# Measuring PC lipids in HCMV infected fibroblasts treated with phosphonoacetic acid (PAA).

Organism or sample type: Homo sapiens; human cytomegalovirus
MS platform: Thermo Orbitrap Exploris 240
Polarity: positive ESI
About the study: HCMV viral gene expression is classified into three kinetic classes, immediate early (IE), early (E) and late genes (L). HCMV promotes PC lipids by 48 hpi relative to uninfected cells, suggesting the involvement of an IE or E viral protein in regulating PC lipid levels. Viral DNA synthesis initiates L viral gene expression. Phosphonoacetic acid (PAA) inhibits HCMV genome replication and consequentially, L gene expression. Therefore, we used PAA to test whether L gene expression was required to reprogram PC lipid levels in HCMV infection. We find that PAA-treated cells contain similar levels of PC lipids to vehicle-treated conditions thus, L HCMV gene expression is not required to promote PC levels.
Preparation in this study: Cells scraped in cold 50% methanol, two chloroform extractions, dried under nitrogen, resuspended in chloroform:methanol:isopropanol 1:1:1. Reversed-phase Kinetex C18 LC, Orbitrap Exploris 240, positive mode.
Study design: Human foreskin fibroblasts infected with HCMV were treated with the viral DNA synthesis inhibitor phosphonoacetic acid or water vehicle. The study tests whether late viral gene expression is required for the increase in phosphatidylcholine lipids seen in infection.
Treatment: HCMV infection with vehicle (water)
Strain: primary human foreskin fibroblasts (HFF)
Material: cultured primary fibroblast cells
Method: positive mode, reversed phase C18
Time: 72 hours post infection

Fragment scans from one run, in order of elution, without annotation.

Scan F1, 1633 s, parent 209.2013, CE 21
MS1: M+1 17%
60-100%: [209.2010]
5-25%: [149.0232]
0-5%: [167.0338]

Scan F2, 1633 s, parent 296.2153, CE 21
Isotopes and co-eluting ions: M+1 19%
60-100%: [296.2156]
25-60%: [207.1856]
5-25%: [125.1072]

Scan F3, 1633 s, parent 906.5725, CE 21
60-100%: [906.5734]
25-60%: [443.1699	609.2318]
5-25%: [219.1745	355.0695	499.2336	555.2924	563.2267	591.2219	611.3591]
0-5%: [96.0161	200.2085	205.1222	290.7967	329.9296	359.0293	379.1341	429.0882	647.2891	703.3430	731.0549]

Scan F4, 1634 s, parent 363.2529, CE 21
60-100%: [158.9639]
25-60%: [149.0234]
5-25%: [226.9515]

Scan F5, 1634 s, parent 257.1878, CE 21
60-100%: [257.1877]
0-5%: [54.0071	59.9384	67.0479	107.8775	150.0345	195.0128	196.0053]

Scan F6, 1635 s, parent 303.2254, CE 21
60-100%: [102.1278]
5-25%: [124.9352	153.9435]

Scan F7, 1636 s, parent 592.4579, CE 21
60-100%: [109.9141	316.1875	453.6762	561.4968]

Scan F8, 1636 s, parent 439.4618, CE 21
60-100%: [64.0120	79.9233	92.9136	239.1471]

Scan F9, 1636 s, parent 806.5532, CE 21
60-100%: [203.0849	414.2685	415.2721]
25-60%: [416.2731]
5-25%: [142.8946	224.9480	250.8985	302.1448	339.0793	373.1975	413.2672	483.5925	551.0792	594.0813	719.4601	745.2209]

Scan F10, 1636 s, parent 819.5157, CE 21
60-100%: [97.1059	171.8159	197.1001	435.0407	555.2144]

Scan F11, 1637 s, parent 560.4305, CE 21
60-100%: [158.9644	203.0851]
25-60%: [170.1536]
5-25%: [64.9774	211.2579	279.1766	288.9218	311.1614	461.7234	502.0364]

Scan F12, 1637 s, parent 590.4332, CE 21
60-100%: [102.1276]
25-60%: [590.4299]
5-25%: [127.0793	177.8887	226.9426	478.1599	585.5571]

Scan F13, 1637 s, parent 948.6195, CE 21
60-100%: [948.6145]
25-60%: [195.0929	407.4100	737.9005]

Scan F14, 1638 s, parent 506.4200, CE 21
60-100%: [116.1071]
25-60%: [66.9090	185.0688	208.7968	293.7755	341.6974]

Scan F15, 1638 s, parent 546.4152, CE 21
60-100%: [156.1384]
25-60%: [91.0462	119.0711	173.0470	420.7744	421.5047	495.9423]

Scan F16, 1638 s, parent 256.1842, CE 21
60-100%: [256.1841]
5-25%: [194.0092]

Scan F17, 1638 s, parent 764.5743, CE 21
60-100%: [102.1277]
25-60%: [764.5756]
5-25%: [87.0656	115.8838	251.1453	270.8894	298.9084	310.8341	368.9775	411.4132	413.2643	508.3322	628.8564]

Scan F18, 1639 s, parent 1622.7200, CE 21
60-100%: [291.5179	329.8271	330.7940	581.6106	621.7055	697.3419	703.1707	784.3699	1154.8633	1277.4441]

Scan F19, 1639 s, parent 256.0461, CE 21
60-100%: [256.0459]
25-60%: [194.0092]
5-25%: [88.0756]

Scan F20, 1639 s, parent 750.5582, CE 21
60-100%: [88.1120]
25-60%: [413.2660	750.5612]
5-25%: [147.8890	180.0502	183.9975	389.0856]

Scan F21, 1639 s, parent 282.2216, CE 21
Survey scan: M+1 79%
60-100%: [282.2215]
0-5%: [51.8963	113.0794]

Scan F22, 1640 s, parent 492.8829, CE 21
60-100%: [102.1277]
5-25%: [103.1311]
0-5%: [85.1013]

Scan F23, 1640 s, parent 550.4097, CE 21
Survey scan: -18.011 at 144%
60-100%: [80.9478]
25-60%: [146.9082	284.1799	345.1636	505.5341]

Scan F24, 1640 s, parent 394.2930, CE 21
60-100%: [149.0233	150.0268	151.0280]
25-60%: [71.0856	72.0890	105.0126	152.0306	209.1176]

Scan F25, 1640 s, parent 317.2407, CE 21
60-100%: [102.1277]
25-60%: [64.0120	96.0523	97.8983	100.9419	103.8823	143.9309	285.2972	299.1601]

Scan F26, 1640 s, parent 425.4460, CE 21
60-100%: [158.9639]
5-25%: [51.9825	64.9776	88.1122	89.0645	119.8409	139.1204	148.8317	221.7858	288.9214]

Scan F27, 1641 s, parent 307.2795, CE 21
60-100%: [307.2793]
25-60%: [77.0849	148.9483	151.1360	158.1797	172.8918	184.1692]

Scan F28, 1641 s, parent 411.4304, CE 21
60-100%: [99.9742	167.1590	351.8572]

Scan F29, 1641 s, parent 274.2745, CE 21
60-100%: [274.2740]
5-25%: [58.9520	73.9640]

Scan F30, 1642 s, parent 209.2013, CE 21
60-100%: [209.2011]
5-25%: [149.0233]
0-5%: [167.0339	191.0710]
